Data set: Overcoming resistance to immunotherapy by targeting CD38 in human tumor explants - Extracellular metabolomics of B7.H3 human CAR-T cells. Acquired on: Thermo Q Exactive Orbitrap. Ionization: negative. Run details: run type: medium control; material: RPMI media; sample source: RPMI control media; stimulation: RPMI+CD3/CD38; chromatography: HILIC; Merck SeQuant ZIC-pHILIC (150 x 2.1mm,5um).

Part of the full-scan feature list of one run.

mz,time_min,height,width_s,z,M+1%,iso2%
320.062,13.48,3.8e5,21,-,-,-
370.868,13.48,3.1e5,7,-,-,-
233.924,13.48,3.0e5,38,-,-,-
203.088,13.51,4.1e5,21,-,-,-
321.059,13.51,2.7e5,16,-,-,-
347.025,13.53,2.0e6,15,1,14,6
313.185,13.53,1.8e6,21,-,-,-
142.998,13.53,1.0e6,8,1,5,-
185.090,13.53,7.5e5,19,1,9,-
265.056,13.53,3.8e5,19,-,-,-
298.056,13.53,3.8e5,14,1,16,-
161.009,13.53,3.8e5,34,-,-,-
153.112,13.55,2.9e6,17,-,-,-
96.969,13.55,2.2e6,12,-,-,-
100.985,13.55,1.6e6,38,-,-,-
113.024,13.55,1.3e6,27,-,-,-
291.054,13.55,3.4e5,19,-,-,-
325.161,13.55,3.3e5,10,-,-,-
146.095,13.59,5.8e5,19,-,-,-
124.988,13.59,4.4e5,13,-,-,-
217.035,13.69,3.5e5,12,-,-,-
100.985,13.73,2.3e6,8,-,-,-
162.960,13.73,9.5e5,5,-,-,-
228.931,13.73,6.6e5,4,-,-,-
122.967,13.73,4.0e5,5,-,-,-
80.012,13.73,3.4e5,6,-,-,-
188.939,13.73,3.1e5,5,-,-,-
301.050,13.75,3.2e5,8,-,-,-
127.003,13.77,1.6e6,13,1,6,-
96.969,13.77,1.5e6,6,-,-,-
115.003,13.77,6.3e5,14,-,-,-
341.191,13.77,5.2e5,8,1,16,-
145.014,13.77,3.6e5,47,-,-,-
94.993,13.77,2.9e5,20,-,-,-
235.078,13.79,5.1e5,10,-,-,-
130.087,13.81,1.3e6,5,-,-,-
391.179,13.82,5.9e5,9,1,14,-
130.051,13.84,7.2e5,43,-,-,-
89.024,13.86,2.3e6,12,-,-,-
96.977,13.86,7.8e5,25,-,-,-
126.056,13.92,1.0e6,86,1,8,-
619.306,13.92,4.3e5,25,-,-,-
89.024,13.94,2.3e6,13,-,-,-
173.111,13.96,1.6e6,22,-,-,-
543.311,13.98,7.3e5,29,1,18,-
173.092,14.00,5.7e5,21,-,-,-
211.060,14.00,4.7e5,33,-,-,-
383.192,14.00,3.7e5,18,-,-,-
718.426,14.00,3.3e5,25,-,-,-
131.077,14.02,5.5e5,10,-,-,-
173.128,14.02,3.2e5,20,-,-,-
173.087,14.02,3.1e5,8,-,-,-
531.335,14.04,3.9e5,21,-,-,-
112.088,14.04,3.1e5,16,-,-,-
132.079,14.06,4.5e5,21,-,-,-
557.304,14.06,4.1e5,22,-,-,-
271.080,14.06,3.8e5,28,-,-,-
209.081,14.06,3.8e5,17,-,-,-
369.186,14.06,3.1e5,30,-,-,-
130.087,14.07,1.5e6,92,1,15,7
869.554,14.07,9.6e5,17,1,37,-
717.423,14.07,8.2e5,25,-,-,-
138.093,14.07,5.4e5,17,-,-,-
891.535,14.07,4.0e5,23,-,-,-
173.112,14.09,2.2e6,17,-,-,-
370.202,14.09,7.9e5,33,-,-,-
385.171,14.09,4.9e5,31,-,-,-
357.224,14.09,3.0e5,17,-,-,-
213.084,14.11,6.9e5,28,-,-,-
169.098,14.11,5.1e5,35,-,-,-
251.094,14.11,4.8e5,23,-,-,-
347.069,14.13,4.3e5,31,-,-,-
173.044,14.13,3.4e5,12,-,-,-
105.019,14.13,3.4e5,12,-,-,-
173.077,14.13,3.0e5,13,-,-,-
173.166,14.13,2.9e5,9,-,-,-
91.022,14.17,4.8e5,220,-,-,-
239.140,14.19,3.0e5,150,-,-,-
76.970,14.23,1.3e6,101,-,-,-
113.024,14.23,1.1e6,82,1,6,-
154.062,14.23,7.5e5,37,-,-,-
178.059,14.25,1.5e6,37,-,-,-
565.292,14.25,6.9e5,14,1,23,-
391.179,14.25,6.8e5,13,1,15,-
235.078,14.27,6.6e5,23,-,-,-
164.056,14.29,4.0e5,47,-,-,-
155.947,14.29,3.3e5,29,-,-,-
173.957,14.31,1.1e6,53,-,-,-
174.954,14.31,7.2e5,32,-,-,-
96.969,14.32,1.9e6,157,-,-,-
233.924,14.36,3.1e5,184,-,-,-
76.970,14.38,1.2e6,194,-,-,-
96.977,14.38,6.8e5,27,-,-,-
301.050,14.38,2.9e5,23,-,-,-
232.924,14.40,1.9e6,184,-,-,-
313.930,14.40,3.2e5,19,-,-,-
235.953,14.40,3.2e5,16,-,-,-
187.120,14.48,1.2e6,20,-,-,-
232.976,14.48,4.0e5,15,-,-,-
208.934,14.50,1.0e6,165,-,-,-
210.931,14.50,4.1e5,167,-,-,-
286.911,14.52,4.1e5,169,-,-,-
347.025,14.56,1.3e6,15,1,16,3
272.992,14.56,3.4e5,18,-,-,-
196.976,14.66,4.9e5,12,-,-,-
333.046,14.66,3.0e5,43,-,-,-
435.045,14.71,8.2e5,15,-,-,-
116.928,14.75,2.1e6,32,-,-,-
195.905,14.79,2.6e6,41,1,8,3
196.903,14.79,7.0e5,33,-,-,-
274.880,14.79,5.1e5,42,-,-,-
270.888,14.79,3.1e5,41,-,-,-
273.882,14.81,1.2e6,44,1,6,7
192.911,14.81,7.8e5,42,-,-,-
165.019,14.81,6.5e5,183,-,-,-
350.860,14.83,1.1e6,54,1,25,14
95.980,14.83,8.9e5,14,-,-,-
298.913,14.85,3.6e5,169,-,-,-
96.977,14.87,6.3e5,149,-,-,-
149.009,14.89,6.5e5,11,-,-,-
100.985,14.99,8.9e5,69,-,-,-
258.920,15.03,7.3e5,182,-,-,-
94.993,15.03,3.9e5,55,-,-,-
112.937,15.05,2.2e6,11,-,-,-
135.030,15.26,1.5e6,5,-,-,-
105.019,15.26,3.6e5,92,-,-,-
276.931,15.30,4.4e5,178,-,-,-
184.000,15.36,6.8e5,14,-,-,-
242.961,15.36,3.3e5,293,-,-,-
113.024,15.40,8.1e5,12,-,-,-
252.924,15.40,4.9e5,12,-,-,-
174.947,15.40,4.8e5,8,-,-,-
234.913,15.40,3.1e5,20,-,-,-
238.891,15.44,1.5e6,19,-,-,-
145.098,15.44,1.4e6,11,-,-,-
336.898,15.44,6.3e5,125,-,-,-
484.879,15.60,4.8e5,103,-,-,-
135.945,15.60,4.6e5,114,-,-,-
474.842,15.60,3.0e5,72,-,-,-
145.098,15.62,1.2e6,6,-,-,-
406.902,15.62,9.8e5,115,-,-,-
95.980,15.62,8.5e5,135,-,-,-
198.954,15.74,9.7e5,304,-,-,-
94.993,15.74,4.4e5,33,-,-,-
100.985,15.76,9.2e5,17,-,-,-
292.891,15.80,5.0e5,157,-,-,-
310.902,15.86,5.4e5,154,-,-,-
411.089,15.89,2.7e5,152,-,-,-
170.997,16.05,3.7e5,168,-,-,-
113.024,16.13,7.4e5,47,-,-,-
328.925,16.15,4.4e5,169,-,-,-
94.993,16.17,5.2e5,26,-,-,-
100.985,16.19,1.1e6,30,-,-,-
94.993,16.33,4.7e5,9,-,-,-
89.024,16.43,1.7e6,73,-,-,-
113.024,16.43,6.5e5,47,-,-,-
270.007,16.55,4.7e5,20,-,-,-
250.947,16.65,3.3e5,174,-,-,-
154.947,16.76,2.0e6,127,-,-,-
94.993,16.76,5.3e5,12,-,-,-
320.895,16.90,2.8e5,166,1,21,-
130.087,16.94,8.6e5,19,-,-,-
94.993,17.02,5.8e5,11,-,-,-
172.970,17.02,3.9e5,188,-,-,-
154.947,17.04,2.0e6,26,-,-,-
313.930,17.12,3.6e5,39,-,-,-
113.024,17.18,5.6e5,6,1,7,-
96.977,17.36,5.2e5,21,-,-,-
200.957,17.42,3.2e5,13,-,-,-
120.972,17.43,3.0e5,70,-,-,-
204.913,17.43,2.9e5,46,-,-,-
244.905,17.45,4.0e5,30,-,-,-
180.958,17.45,3.3e5,9,-,-,-
246.929,17.45,3.1e5,10,-,-,-
434.855,17.47,3.6e5,6,-,-,-
294.919,17.49,9.7e5,15,-,-,-
416.841,17.49,4.5e5,9,-,-,-
115.076,17.49,3.0e5,67,-,-,-
208.954,17.49,2.9e5,7,-,-,-
168.973,17.49,2.9e5,6,-,-,-
220.918,17.51,3.8e5,8,-,-,-
246.897,17.53,7.7e5,32,-,-,-
266.928,17.53,3.8e5,16,-,-,-
230.947,17.53,3.6e5,10,-,-,-
82.973,17.53,2.8e5,9,-,-,-
162.950,17.55,6.5e5,8,-,-,-
268.938,17.55,6.5e5,9,-,-,-
306.921,17.55,4.4e5,17,-,-,-
248.894,17.55,3.4e5,15,-,-,-
373.884,17.55,3.3e5,7,-,-,-
228.942,17.57,1.6e6,10,-,-,-
228.922,17.57,1.4e6,10,-,-,-
82.974,17.57,8.9e5,16,-,-,-
458.826,17.57,6.3e5,24,-,-,-
360.892,17.57,4.7e5,10,-,-,-
190.954,17.59,2.0e6,34,-,-,-
643.797,17.59,1.1e6,18,-,-,-
931.024,17.59,1.1e6,26,-,-,-
180.926,17.59,1.0e6,21,-,-,-
167.960,17.59,1.0e6,14,-,-,-
768.085,17.59,9.5e5,22,-,-,-
586.817,17.59,9.1e5,21,-,-,-
687.281,17.59,4.7e5,9,-,-,-
91.739,17.59,3.9e5,9,-,-,-
162.952,17.61,1.9e6,13,-,-,-
754.753,17.61,1.7e6,6,-,-,-
162.965,17.61,1.6e6,33,-,-,-
400.889,17.61,1.3e6,25,-,-,-
720.266,17.61,9.4e5,10,-,-,-
614.302,17.61,6.4e5,9,-,-,-
85.750,17.61,5.5e5,25,-,-,-
288.887,17.61,3.1e5,10,-,-,-
878.211,17.63,2.6e6,23,-,-,-
898.208,17.63,2.4e6,22,-,-,-
134.973,17.63,2.0e6,37,-,-,-
719.096,17.63,1.7e6,19,-,-,-
653.793,17.63,1.2e6,18,-,-,-
356.903,17.63,1.1e6,11,-,-,-
352.862,17.63,9.4e5,21,-,-,-
417.861,17.63,8.7e5,22,-,-,-
811.738,17.63,8.5e5,18,-,-,-
817.733,17.63,7.5e5,16,-,-,-
334.922,17.63,7.1e5,13,-,-,-
822.754,17.63,6.2e5,9,-,-,-
142.982,17.63,5.2e5,14,-,-,-
826.731,17.64,2.0e6,26,-,-,-
874.049,17.64,1.5e6,13,-,-,-
79.865,17.64,1.4e6,23,-,-,-
817.399,17.64,1.4e6,23,-,-,-
810.073,17.64,1.2e6,15,-,-,-
392.854,17.64,8.0e5,18,-,-,-
761.757,17.64,5.6e5,13,-,-,-
668.785,17.64,4.2e5,11,-,-,-
560.816,17.66,2.5e6,26,-,-,-
124.001,17.66,1.9e6,34,-,-,-
400.895,17.66,1.8e6,29,-,-,-
979.345,17.66,1.8e6,22,-,-,-
156.955,17.66,1.6e6,25,-,-,-
838.727,17.66,1.5e6,18,-,-,-
204.970,17.66,1.3e6,34,-,-,-
384.875,17.66,1.2e6,25,-,-,-
705.772,17.66,1.1e6,18,-,-,-
286.890,17.66,1.1e6,21,-,-,-
171.960,17.66,1.0e6,33,-,-,-
782.078,17.66,1.0e6,17,-,-,-
961.692,17.66,7.6e5,9,-,-,-
940.692,17.66,5.7e5,9,-,-,-
93.859,17.66,5.2e5,19,-,-,-
295.404,17.68,2.5e6,26,-,-,-
749.764,17.68,2.3e6,22,-,-,-
855.728,17.68,1.8e6,16,-,-,-
296.918,17.68,1.6e6,33,-,-,-
825.396,17.68,1.4e6,13,-,-,-
79.864,17.68,1.1e6,24,-,-,-
732.761,17.68,9.7e5,24,-,-,-
402.371,17.68,8.9e5,15,-,-,-
944.692,17.68,8.6e5,7,-,-,-
527.829,17.68,7.2e5,11,-,-,-
417.893,17.68,6.6e5,13,-,-,-
245.958,17.68,6.4e5,19,-,-,-
833.743,17.68,5.5e5,15,-,-,-
100.219,17.68,5.4e5,25,-,-,-
966.012,17.70,2.4e6,18,-,-,-
789.740,17.70,2.3e6,15,3,92,-
732.426,17.70,2.2e6,11,-,-,-
873.714,17.70,2.1e6,18,-,-,-
683.776,17.70,1.9e6,19,3,71,-
389.876,17.70,1.9e6,17,-,-,-
767.751,17.70,1.9e6,13,-,-,-
845.395,17.70,1.5e6,13,3,130,-
984.175,17.70,1.4e6,16,-,-,-
951.191,17.70,1.4e6,22,2,99,-
917.700,17.70,1.3e6,14,-,-,-
909.035,17.70,1.3e6,21,-,-,-
377.901,17.70,1.1e6,11,-,-,-
931.358,17.70,1.0e6,15,-,-,-
909.369,17.70,9.9e5,13,3,122,-
759.761,17.70,7.4e5,22,-,-,-
482.870,17.70,7.1e5,27,-,-,-
242.944,17.70,6.9e5,32,-,-,-
823.410,17.70,6.2e5,10,-,-,-
87.974,17.70,5.5e5,23,-,-,-
434.855,17.70,5.2e5,17,-,-,-
646.789,17.70,4.9e5,19,-,-,-
580.311,17.72,2.6e6,23,2,68,-
866.720,17.72,2.2e6,22,-,-,-
825.061,17.72,2.1e6,16,-,-,-
601.804,17.72,2.0e6,18,-,-,-
362.891,17.72,1.8e6,16,-,-,-
803.405,17.72,1.7e6,15,-,-,-
746.754,17.72,1.6e6,13,-,-,-
205.965,17.72,1.6e6,18,-,-,-
692.783,17.72,1.6e6,19,-,-,-
420.863,17.72,1.5e6,16,-,-,-
303.908,17.72,1.5e6,25,-,-,-
697.106,17.72,1.3e6,13,3,102,-
655.289,17.72,1.3e6,9,2,60,-
343.896,17.72,1.2e6,23,-,-,-
76.200,17.72,1.0e6,22,-,-,-
73.977,17.72,1.0e6,22,-,-,-
888.042,17.72,9.8e5,19,-,-,-
103.411,17.72,9.5e5,21,-,-,-
76.198,17.72,9.3e5,21,-,-,-
103.413,17.72,9.2e5,24,-,-,-
795.415,17.72,7.8e5,19,-,-,-
872.071,17.72,5.7e5,11,-,-,-
916.035,17.72,5.6e5,19,-,-,-
99.748,17.72,4.8e5,16,-,-,-
99.746,17.72,4.6e5,21,-,-,-
180.970,17.72,4.6e5,34,-,-,-
296.907,17.74,2.7e6,31,-,-,-
813.736,17.74,2.5e6,15,-,-,-
803.071,17.74,2.5e6,19,-,-,-
838.395,17.74,2.1e6,22,-,-,-
931.192,17.74,2.1e6,19,-,-,-
294.920,17.74,2.0e6,16,-,-,-
91.639,17.74,1.9e6,23,-,-,-
277.924,17.74,1.9e6,27,-,-,-
91.637,17.74,1.7e6,23,-,-,-
335.397,17.74,1.7e6,23,-,-,-
311.929,17.74,1.6e6,13,-,-,-
271.937,17.74,1.6e6,16,-,-,-
334.916,17.74,1.6e6,30,-,-,-
895.704,17.74,1.6e6,18,3,85,-
590.814,17.74,1.5e6,23,-,-,-
719.430,17.74,1.5e6,17,-,-,-
183.983,17.74,1.4e6,23,-,-,-
161.976,17.74,1.3e6,14,-,-,-
73.978,17.74,1.2e6,22,-,-,-
527.328,17.74,1.1e6,25,-,-,-
315.401,17.74,1.1e6,24,-,-,-
402.883,17.74,1.0e6,30,-,-,-
165.973,17.74,1.0e6,16,-,-,-
70.313,17.74,9.3e5,24,-,-,-
228.947,17.74,9.2e5,36,-,-,-
82.087,17.74,9.0e5,23,-,-,-
489.851,17.74,8.6e5,16,-,-,-
124.971,17.74,8.0e5,18,-,-,-
354.892,17.74,8.0e5,21,-,-,-
547.325,17.74,7.5e5,9,-,-,-
720.767,17.74,7.4e5,19,-,-,-
85.752,17.74,7.3e5,23,-,-,-
793.245,17.74,7.3e5,7,-,-,-
254.928,17.74,7.3e5,31,-,-,-
82.085,17.74,6.9e5,21,-,-,-
87.972,17.74,5.4e5,21,-,-,-
97.526,17.74,4.8e5,21,-,-,-
540.818,17.74,4.6e5,17,-,-,-
752.761,17.74,4.5e5,14,-,-,-
83.725,17.74,4.2e5,30,-,-,-
97.524,17.74,3.9e5,21,-,-,-
81.345,17.74,2.8e5,8,-,-,-
162.967,17.76,2.1e6,36,-,-,-
162.954,17.76,1.6e6,22,-,-,-
256.926,17.76,1.6e6,34,-,-,-
334.879,17.76,1.4e6,30,-,-,-
378.885,17.76,1.4e6,29,-,-,-
860.717,17.76,1.2e6,19,-,-,-
661.449,17.76,1.2e6,23,-,-,-
100.001,17.76,1.2e6,19,-,-,-
310.934,17.76,1.1e6,31,-,-,-
919.700,17.76,1.1e6,21,-,-,-
237.932,17.76,1.0e6,15,-,-,-
984.677,17.76,9.5e5,21,-,-,-
70.311,17.76,8.5e5,19,-,-,-
468.854,17.76,8.4e5,27,-,-,-
347.907,17.76,8.1e5,8,-,-,-
966.347,17.76,8.1e5,14,-,-,-
774.751,17.76,7.8e5,14,-,-,-
416.898,17.76,7.2e5,25,-,-,-
886.726,17.76,7.1e5,21,-,-,-
168.961,17.76,7.1e5,19,-,-,-
574.820,17.76,5.0e5,8,-,-,-
162.904,17.76,3.9e5,33,-,-,-
162.982,17.76,3.7e5,17,-,-,-
972.684,17.78,1.4e6,17,-,-,-
387.878,17.78,1.2e6,15,-,-,-
923.363,17.78,1.2e6,19,-,-,-
270.942,17.78,9.7e5,32,-,-,-
939.704,17.78,9.6e5,13,-,-,-
944.358,17.78,9.6e5,8,-,-,-
880.715,17.78,7.7e5,17,-,-,-
634.297,17.78,7.2e5,19,-,-,-
347.863,17.78,7.1e5,25,-,-,-
740.263,17.78,5.4e5,29,-,-,-
93.861,17.78,5.0e5,17,-,-,-
376.887,17.78,4.9e5,24,-,-,-
739.760,17.80,2.8e6,24,-,-,-
754.419,17.80,2.4e6,22,-,-,-
400.840,17.80,2.0e6,29,-,-,-
648.118,17.80,1.9e6,13,-,-,-
334.875,17.80,1.6e6,30,-,-,-
932.695,17.80,1.5e6,24,-,-,-
780.760,17.80,1.1e6,13,-,-,-
268.909,17.80,8.9e5,31,-,-,-
979.678,17.80,7.4e5,18,-,-,-
708.274,17.80,6.9e5,9,-,-,-
803.744,17.80,6.8e5,19,-,-,-
369.385,17.80,5.8e5,8,-,-,-
626.128,17.80,5.4e5,9,-,-,-
